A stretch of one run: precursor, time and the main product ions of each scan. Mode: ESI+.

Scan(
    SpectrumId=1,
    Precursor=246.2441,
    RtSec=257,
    peakList=[
    (124.088, 154),
    (149.013, 53),
    (179.900, 81),
    (184.202, 55),
    (187.031, 38),
    (202.211, 40),
    (214.870, 32),
    (219.880, 38),
    (231.059, 34),
    (246.245, 1000)
]
)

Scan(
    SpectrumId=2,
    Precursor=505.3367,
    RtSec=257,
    peakList=[
    (83.050, 44),
    (87.044, 34),
    (89.060, 71),
    (102.070, 70),
    (103.040, 50),
    (121.104, 43),
    (131.069, 34),
    (131.086, 31),
    (159.115, 34),
    (187.118, 34),
    (191.108, 31),
    (215.129, 32),
    (219.216, 31),
    (273.044, 44),
    (274.142, 32),
    (285.261, 32),
    (363.063, 39),
    (369.194, 42),
    (387.156, 32),
    (402.947, 36),
    (417.976, 32),
    (419.195, 38),
    (430.268, 42),
    (463.067, 39),
    (495.409, 51),
    (502.274, 46),
    (503.470, 35),
    (505.336, 1000)
]
)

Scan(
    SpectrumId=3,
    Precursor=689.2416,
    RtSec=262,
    peakList=[
    (143.071, 90),
    (149.011, 73),
    (161.136, 79),
    (166.089, 79),
    (168.107, 82),
    (169.120, 82),
    (177.107, 76),
    (189.118, 98),
    (223.110, 76),
    (226.085, 79),
    (232.136, 114),
    (245.144, 120),
    (265.159, 76),
    (297.104, 84),
    (327.155, 87),
    (356.098, 73),
    (408.295, 95),
    (497.200, 111),
    (564.331, 117),
    (568.664, 125),
    (591.355, 82),
    (620.331, 87),
    (625.953, 76),
    (666.883, 122),
    (676.352, 79),
    (685.593, 92),
    (687.288, 95),
    (689.242, 1000)
]
)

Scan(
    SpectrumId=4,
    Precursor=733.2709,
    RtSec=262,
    peakList=[
    (99.082, 64),
    (132.114, 49),
    (137.066, 59),
    (177.110, 58),
    (181.091, 51),
    (193.054, 51),
    (197.108, 54),
    (219.163, 58),
    (221.123, 63),
    (237.079, 56),
    (243.151, 53),
    (308.163, 59),
    (385.099, 68),
    (386.075, 61),
    (401.163, 54),
    (410.990, 59),
    (541.259, 59),
    (543.223, 47),
    (552.469, 97),
    (553.235, 54),
    (630.459, 63),
    (631.599, 56),
    (657.467, 47),
    (667.262, 59),
    (720.047, 49),
    (723.465, 56),
    (730.707, 75),
    (733.269, 1000)
]
)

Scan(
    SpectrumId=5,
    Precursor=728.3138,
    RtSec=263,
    peakList=[
    (102.067, 104),
    (109.104, 107),
    (133.084, 323),
    (149.026, 117),
    (161.084, 107),
    (193.050, 345),
    (359.080, 101),
    (385.041, 111),
    (385.096, 1000),
    (385.168, 130),
    (386.096, 199),
    (401.173, 114),
    (408.192, 104),
    (429.120, 179),
    (430.130, 111),
    (492.264, 140),
    (545.181, 101),
    (581.317, 127),
    (588.121, 160),
    (607.288, 114),
    (609.236, 117),
    (629.349, 114),
    (643.032, 107),
    (644.216, 127),
    (669.315, 117),
    (711.305, 241),
    (712.288, 234),
    (725.240, 117)
]
)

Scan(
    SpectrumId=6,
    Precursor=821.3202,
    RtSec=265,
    peakList=[
    (89.061, 53),
    (133.085, 59),
    (177.113, 54),
    (189.150, 36),
    (193.049, 46),
    (215.029, 48),
    (221.140, 36),
    (321.095, 36),
    (321.234, 36),
    (385.088, 92),
    (386.093, 37),
    (429.132, 33),
    (430.126, 46),
    (465.347, 34),
    (471.111, 40),
    (480.170, 34),
    (488.858, 37),
    (501.201, 41),
    (544.791, 37),
    (549.329, 40),
    (589.367, 41),
    (611.284, 35),
    (670.229, 35),
    (731.408, 35),
    (816.543, 35),
    (817.375, 93),
    (818.350, 76),
    (821.318, 1000)
]
)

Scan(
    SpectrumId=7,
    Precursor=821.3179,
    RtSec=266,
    peakList=[
    (87.044, 38),
    (89.061, 126),
    (113.058, 54),
    (120.964, 39),
    (133.073, 41),
    (150.026, 40),
    (193.046, 90),
    (197.129, 42),
    (239.948, 33),
    (281.112, 34),
    (295.155, 35),
    (341.078, 47),
    (370.806, 31),
    (383.434, 43),
    (385.088, 93),
    (386.098, 124),
    (397.176, 33),
    (405.242, 35),
    (473.513, 38),
    (475.143, 30),
    (533.966, 31),
    (576.088, 33),
    (616.263, 36),
    (708.939, 42),
    (790.916, 38),
    (817.361, 105),
    (817.440, 32),
    (821.322, 1000)
]
)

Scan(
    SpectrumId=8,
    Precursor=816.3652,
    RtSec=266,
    peakList=[
    (89.060, 194),
    (97.099, 85),
    (107.087, 106),
    (132.982, 69),
    (177.108, 92),
    (193.048, 228),
    (215.037, 94),
    (267.123, 71),
    (325.122, 99),
    (327.204, 81),
    (341.067, 138),
    (359.081, 106),
    (385.088, 1000),
    (386.093, 297),
    (411.107, 69),
    (429.119, 198),
    (430.138, 90),
    (473.145, 104),
    (493.927, 83),
    (513.214, 88),
    (515.235, 71),
    (561.196, 99),
    (598.148, 97),
    (672.289, 111),
    (801.336, 78),
    (803.458, 88),
    (814.310, 83),
    (816.359, 353)
]
)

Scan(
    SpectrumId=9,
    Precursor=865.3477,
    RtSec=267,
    peakList=[
    (127.073, 39),
    (131.083, 41),
    (133.090, 39),
    (145.087, 40),
    (165.116, 42),
    (177.110, 37),
    (193.051, 154),
    (221.138, 41),
    (253.121, 37),
    (307.111, 37),
    (313.183, 37),
    (385.094, 151),
    (386.096, 81),
    (430.114, 63),
    (467.244, 40),
    (517.206, 51),
    (523.293, 41),
    (529.281, 46),
    (629.242, 46),
    (685.968, 36),
    (723.980, 44),
    (805.268, 36),
    (829.657, 43),
    (847.312, 39),
    (861.392, 64),
    (862.365, 41),
    (863.418, 60),
    (865.348, 1000)
]
)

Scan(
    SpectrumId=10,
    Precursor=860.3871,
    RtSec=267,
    peakList=[
    (89.054, 58),
    (101.052, 75),
    (133.084, 147),
    (149.025, 65),
    (150.023, 56),
    (175.034, 56),
    (193.051, 104),
    (221.134, 54),
    (223.153, 62),
    (311.155, 73),
    (341.075, 73),
    (359.076, 99),
    (384.970, 60),
    (385.092, 1000),
    (386.092, 103),
    (388.106, 65),
    (429.119, 228),
    (430.123, 76),
    (474.145, 58),
    (516.723, 60),
    (603.901, 80),
    (684.627, 56),
    (709.027, 60),
    (750.382, 56),
    (751.317, 56),
    (762.669, 69),
    (844.370, 136),
    (860.386, 269)
]
)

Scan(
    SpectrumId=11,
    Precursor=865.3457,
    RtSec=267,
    peakList=[
    (105.035, 42),
    (130.075, 54),
    (133.089, 47),
    (193.048, 41),
    (194.055, 95),
    (297.055, 46),
    (303.107, 60),
    (321.135, 61),
    (385.091, 135),
    (386.099, 70),
    (429.124, 50),
    (430.126, 81),
    (431.155, 45),
    (457.669, 54),
    (471.238, 43),
    (503.314, 51),
    (507.293, 75),
    (517.174, 47),
    (543.266, 43),
    (626.855, 41),
    (628.708, 51),
    (630.073, 49),
    (665.316, 42),
    (722.914, 41),
    (741.257, 47),
    (844.398, 62),
    (862.415, 42),
    (865.344, 1000)
]
)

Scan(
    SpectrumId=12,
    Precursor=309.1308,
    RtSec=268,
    peakList=[
    (95.050, 27),
    (125.098, 104),
    (133.088, 32),
    (141.026, 48),
    (163.110, 45),
    (164.120, 42),
    (185.025, 43),
    (210.919, 34),
    (216.862, 50),
    (218.930, 31),
    (231.073, 75),
    (249.108, 101),
    (291.888, 39),
    (309.133, 1000)
]
)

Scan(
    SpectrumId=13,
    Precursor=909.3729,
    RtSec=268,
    peakList=[
    (81.071, 51),
    (155.074, 108),
    (162.136, 58),
    (193.046, 79),
    (196.881, 63),
    (237.078, 85),
    (341.067, 55),
    (385.091, 108),
    (386.098, 62),
    (387.115, 44),
    (429.108, 58),
    (451.170, 80),
    (473.153, 56),
    (484.757, 53),
    (543.067, 46),
    (547.251, 43),
    (577.365, 50),
    (595.697, 43),
    (662.255, 51),
    (703.233, 44),
    (742.079, 62),
    (821.765, 53),
    (877.928, 46),
    (887.306, 44),
    (889.389, 65),
    (905.432, 101),
    (907.049, 46),
    (909.368, 1000)
]
)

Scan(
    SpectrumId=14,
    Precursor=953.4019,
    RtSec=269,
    peakList=[
    (105.042, 80),
    (119.004, 75),
    (133.089, 95),
    (160.022, 62),
    (182.101, 55),
    (189.013, 55),
    (193.053, 91),
    (215.068, 80),
    (342.073, 89),
    (360.075, 62),
    (385.098, 126),
    (386.097, 129),
    (451.212, 64),
    (466.051, 64),
    (595.341, 62),
    (640.302, 71),
    (647.875, 82),
    (684.402, 60),
    (696.256, 60),
    (835.313, 73),
    (858.237, 58),
    (859.617, 62),
    (861.199, 58),
    (863.038, 75),
    (949.425, 78),
    (949.482, 140),
    (950.413, 78),
    (953.400, 1000)
]
)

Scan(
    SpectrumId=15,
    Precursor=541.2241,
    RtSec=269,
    peakList=[
    (89.062, 123),
    (124.080, 66),
    (131.073, 75),
    (133.085, 110),
    (146.091, 75),
    (159.117, 75),
    (163.026, 70),
    (171.078, 72),
    (174.076, 68),
    (199.134, 83),
    (211.146, 107),
    (241.115, 123),
    (243.156, 64),
    (257.155, 79),
    (270.933, 64),
    (302.154, 64),
    (339.422, 110),
    (340.205, 66),
    (383.218, 70),
    (422.183, 66),
    (481.198, 116),
    (482.209, 72),
    (487.966, 70),
    (538.412, 79),
    (539.176, 79),
    (539.218, 94),
    (539.373, 81),
    (541.226, 1000)
]
)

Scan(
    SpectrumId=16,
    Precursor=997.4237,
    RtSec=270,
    peakList=[
    (121.103, 91),
    (159.114, 88),
    (191.168, 81),
    (202.173, 81),
    (223.148, 91),
    (241.947, 81),
    (305.202, 120),
    (337.112, 81),
    (389.115, 84),
    (399.110, 101),
    (412.089, 91),
    (462.211, 101),
    (527.029, 88),
    (538.761, 88),
    (558.312, 91),
    (585.633, 88),
    (639.357, 159),
    (724.398, 88),
    (748.009, 104),
    (777.453, 97),
    (819.281, 88),
    (834.163, 84),
    (870.851, 114),
    (924.340, 84),
    (935.040, 84),
    (970.784, 110),
    (993.988, 88),
    (997.423, 1000)
]
)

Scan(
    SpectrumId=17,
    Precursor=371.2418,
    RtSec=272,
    peakList=[
    (97.066, 68),
    (108.091, 65),
    (129.053, 62),
    (129.943, 83),
    (159.000, 50),
    (168.005, 53),
    (183.067, 47),
    (191.129, 106),
    (237.149, 398),
    (247.930, 165),
    (250.971, 62),
    (263.099, 86),
    (289.142, 59),
    (308.986, 97),
    (324.198, 62),
    (339.215, 97),
    (339.716, 139),
    (349.002, 162),
    (355.062, 80),
    (369.190, 292),
    (369.305, 59),
    (371.244, 1000)
]
)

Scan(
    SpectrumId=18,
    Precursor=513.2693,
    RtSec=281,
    peakList=[
    (115.054, 47),
    (132.935, 32),
    (135.081, 43),
    (145.016, 34),
    (146.108, 25),
    (155.103, 40),
    (213.171, 38),
    (221.131, 32),
    (236.918, 31),
    (257.191, 43),
    (277.210, 23),
    (282.964, 30),
    (343.177, 27),
    (349.690, 40),
    (394.780, 32),
    (398.864, 22),
    (407.198, 36),
    (424.151, 26),
    (429.890, 25),
    (447.012, 21),
    (470.106, 23),
    (473.671, 43),
    (475.465, 36),
    (483.789, 38),
    (492.210, 26),
    (511.199, 22),
    (511.244, 32),
    (513.266, 1000)
]
)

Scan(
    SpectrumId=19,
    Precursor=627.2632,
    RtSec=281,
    peakList=[
    (89.060, 136),
    (155.060, 74),
    (163.189, 97),
    (171.000, 99),
    (177.124, 106),
    (227.166, 74),
    (229.926, 97),
    (291.939, 129),
    (299.261, 121),
    (327.159, 156),
    (342.136, 82),
    (349.971, 97),
    (408.716, 109),
    (423.149, 77),
    (447.114, 82),
    (448.206, 94),
    (455.963, 77),
    (479.993, 89),
    (482.590, 89),
    (492.110, 84),
    (507.219, 163),
    (567.249, 136),
    (568.180, 87),
    (568.234, 87),
    (595.381, 84),
    (624.033, 1000),
    (625.238, 302),
    (627.262, 733)
]
)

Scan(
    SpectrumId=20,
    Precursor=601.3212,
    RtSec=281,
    peakList=[
    (93.070, 37),
    (105.076, 70),
    (131.082, 32),
    (133.087, 83),
    (143.083, 37),
    (147.081, 66),
    (190.061, 46),
    (201.126, 44),
    (221.137, 41),
    (232.121, 34),
    (236.967, 30),
    (241.201, 32),
    (291.154, 46),
    (310.091, 46),
    (323.177, 42),
    (413.225, 32),
    (415.236, 32),
    (449.285, 30),
    (461.309, 36),
    (468.316, 38),
    (499.587, 45),
    (521.290, 32),
    (539.968, 46),
    (568.319, 32),
    (577.782, 40),
    (577.988, 33),
    (599.263, 151),
    (601.320, 1000)
]
)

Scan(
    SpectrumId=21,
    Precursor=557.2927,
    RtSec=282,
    peakList=[
    (89.053, 27),
    (103.069, 31),
    (131.074, 40),
    (133.086, 41),
    (154.984, 28),
    (166.092, 36),
    (184.111, 27),
    (188.107, 30),
    (208.125, 35),
    (221.117, 42),
    (221.161, 25),
    (233.151, 27),
    (267.025, 27),
    (279.052, 23),
    (308.154, 31),
    (329.196, 27),
    (346.052, 28),
    (359.246, 32),
    (391.206, 39),
    (397.028, 27),
    (495.216, 49),
    (501.281, 26),
    (532.009, 25),
    (541.401, 28),
    (542.636, 33),
    (555.186, 25),
    (555.259, 29),
    (557.296, 1000)
]
)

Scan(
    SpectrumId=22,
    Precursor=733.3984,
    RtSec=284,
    peakList=[
    (81.032, 62),
    (89.061, 103),
    (107.047, 67),
    (173.131, 67),
    (177.115, 65),
    (178.114, 77),
    (215.125, 127),
    (237.188, 60),
    (255.175, 77),
    (295.158, 77),
    (355.211, 62),
    (377.219, 62),
    (402.479, 91),
    (461.236, 70),
    (473.951, 82),
    (497.692, 84),
    (503.273, 77),
    (567.242, 77),
    (582.204, 77),
    (593.318, 65),
    (602.977, 77),
    (646.896, 67),
    (675.234, 67),
    (675.309, 67),
    (726.397, 86),
    (730.447, 201),
    (731.755, 65),
    (733.399, 1000)
]
)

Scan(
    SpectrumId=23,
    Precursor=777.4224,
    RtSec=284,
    peakList=[
    (81.070, 92),
    (89.062, 82),
    (120.086, 72),
    (133.059, 82),
    (144.075, 105),
    (169.101, 164),
    (179.087, 69),
    (207.053, 84),
    (209.116, 77),
    (235.145, 84),
    (242.286, 66),
    (259.131, 74),
    (271.059, 72),
    (306.897, 72),
    (356.713, 102),
    (412.108, 66),
    (508.969, 72),
    (523.874, 82),
    (534.330, 100),
    (639.370, 87),
    (670.995, 79),
    (675.398, 74),
    (685.349, 77),
    (767.636, 82),
    (770.874, 77),
    (773.440, 66),
    (774.205, 107),
    (777.424, 1000)
]
)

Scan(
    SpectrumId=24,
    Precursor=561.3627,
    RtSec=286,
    peakList=[
    (79.061, 80),
    (97.067, 84),
    (101.088, 73),
    (117.098, 56),
    (133.097, 70),
    (147.061, 56),
    (157.101, 77),
    (168.026, 80),
    (197.084, 59),
    (221.137, 131),
    (226.116, 56),
    (242.961, 56),
    (267.094, 61),
    (304.926, 61),
    (307.121, 75),
    (310.189, 52),
    (323.171, 54),
    (349.267, 68),
    (351.216, 68),
    (356.858, 87),
    (371.226, 56),
    (393.144, 91),
    (397.208, 66),
    (483.159, 52),
    (485.233, 54),
    (497.826, 52),
    (523.256, 66),
    (561.363, 1000)
]
)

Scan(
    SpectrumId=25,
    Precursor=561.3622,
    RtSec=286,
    peakList=[
    (89.062, 57),
    (107.085, 40),
    (117.070, 49),
    (128.074, 57),
    (133.085, 44),
    (156.054, 47),
    (162.142, 42),
    (171.101, 64),
    (188.148, 44),
    (200.091, 45),
    (227.142, 57),
    (231.106, 52),
    (237.806, 44),
    (265.144, 59),
    (270.931, 42),
    (354.140, 64),
    (355.129, 51),
    (374.121, 44),
    (396.149, 44),
    (414.218, 56),
    (499.200, 99),
    (499.281, 57),
    (500.282, 47),
    (546.819, 66),
    (558.432, 42),
    (559.249, 47),
    (559.330, 49),
    (561.365, 1000)
]
)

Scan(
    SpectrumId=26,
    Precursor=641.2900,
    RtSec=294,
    peakList=[
    (113.102, 100),
    (141.167, 92),
    (147.120, 81),
    (166.087, 89),
    (196.073, 103),
    (221.138, 103),
    (274.171, 86),
    (313.269, 89),
    (337.106, 142),
    (343.132, 1000),
    (344.128, 120),
    (344.988, 106),
    (349.196, 114),
    (355.011, 89),
    (367.113, 89),
    (393.214, 148),
    (403.133, 92),
    (409.241, 92),
    (461.211, 123),
    (462.285, 103),
    (516.690, 89),
    (580.368, 92),
    (599.871, 97),
    (608.887, 100),
    (621.302, 86),
    (624.379, 84),
    (639.141, 92),
    (641.291, 351)
]
)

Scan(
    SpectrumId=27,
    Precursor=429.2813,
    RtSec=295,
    peakList=[
    (94.071, 48),
    (97.037, 36),
    (115.052, 38),
    (119.085, 124),
    (175.148, 40),
    (191.044, 42),
    (197.026, 36),
    (225.007, 36),
    (227.003, 46),
    (249.193, 66),
    (252.850, 56),
    (253.176, 60),
    (257.163, 64),
    (335.155, 40),
    (353.259, 70),
    (356.250, 42),
    (360.999, 54),
    (361.202, 46),
    (364.100, 70),
    (383.899, 68),
    (387.235, 36),
    (395.138, 42),
    (403.138, 40),
    (405.121, 36),
    (413.229, 42),
    (413.300, 42),
    (427.206, 62),
    (429.283, 1000)
]
)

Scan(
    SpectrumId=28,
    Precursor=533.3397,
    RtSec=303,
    peakList=[
    (81.967, 35),
    (93.068, 32),
    (98.984, 1000),
    (115.051, 54),
    (117.055, 41),
    (131.087, 106),
    (143.083, 52),
    (145.103, 106),
    (161.093, 38),
    (173.132, 411),
    (174.133, 94),
    (175.111, 32),
    (175.142, 45),
    (177.112, 34),
    (185.113, 32),
    (195.129, 32),
    (199.135, 140),
    (231.179, 113),
    (233.154, 163),
    (267.180, 49),
    (268.178, 41),
    (351.210, 105),
    (411.214, 63),
    (413.219, 45),
    (458.282, 34),
    (471.264, 40),
    (474.237, 45),
    (491.020, 35)
]
)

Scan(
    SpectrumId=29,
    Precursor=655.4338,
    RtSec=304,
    peakList=[
    (98.985, 199),
    (145.103, 94),
    (147.119, 111),
    (165.128, 40),
    (197.130, 51),
    (199.147, 79),
    (209.155, 63),
    (267.173, 50),
    (269.181, 66),
    (307.249, 104),
    (325.252, 704),
    (326.257, 165),
    (327.222, 43),
    (329.195, 175),
    (329.233, 39),
    (343.132, 142),
    (353.251, 208),
    (354.251, 86),
    (357.146, 69),
    (371.259, 1000),
    (372.262, 323),
    (373.264, 47),
    (389.269, 557),
    (390.274, 202),
    (446.980, 43),
    (595.270, 40),
    (653.277, 63),
    (655.427, 151)
]
)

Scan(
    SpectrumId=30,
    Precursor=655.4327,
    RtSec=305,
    peakList=[
    (98.983, 93),
    (133.103, 44),
    (147.117, 77),
    (149.131, 133),
    (161.136, 44),
    (189.166, 65),
    (211.151, 61),
    (213.170, 73),
    (267.191, 81),
    (269.180, 95),
    (307.241, 45),
    (325.253, 453),
    (326.257, 184),
    (327.213, 113),
    (327.258, 55),
    (329.197, 232),
    (335.241, 73),
    (336.247, 53),
    (353.248, 180),
    (354.253, 81),
    (357.146, 143),
    (371.260, 1000),
    (372.264, 217),
    (373.265, 73),
    (389.270, 542),
    (390.273, 248),
    (653.282, 82),
    (655.429, 217)
]
)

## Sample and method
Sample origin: Homo sapiens
Acquired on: maXis impact HD
Run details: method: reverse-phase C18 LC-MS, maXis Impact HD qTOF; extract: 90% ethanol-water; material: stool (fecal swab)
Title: American Gut Phase 1 - Metabolomics
Tags: human, stool, fecal, metabolome
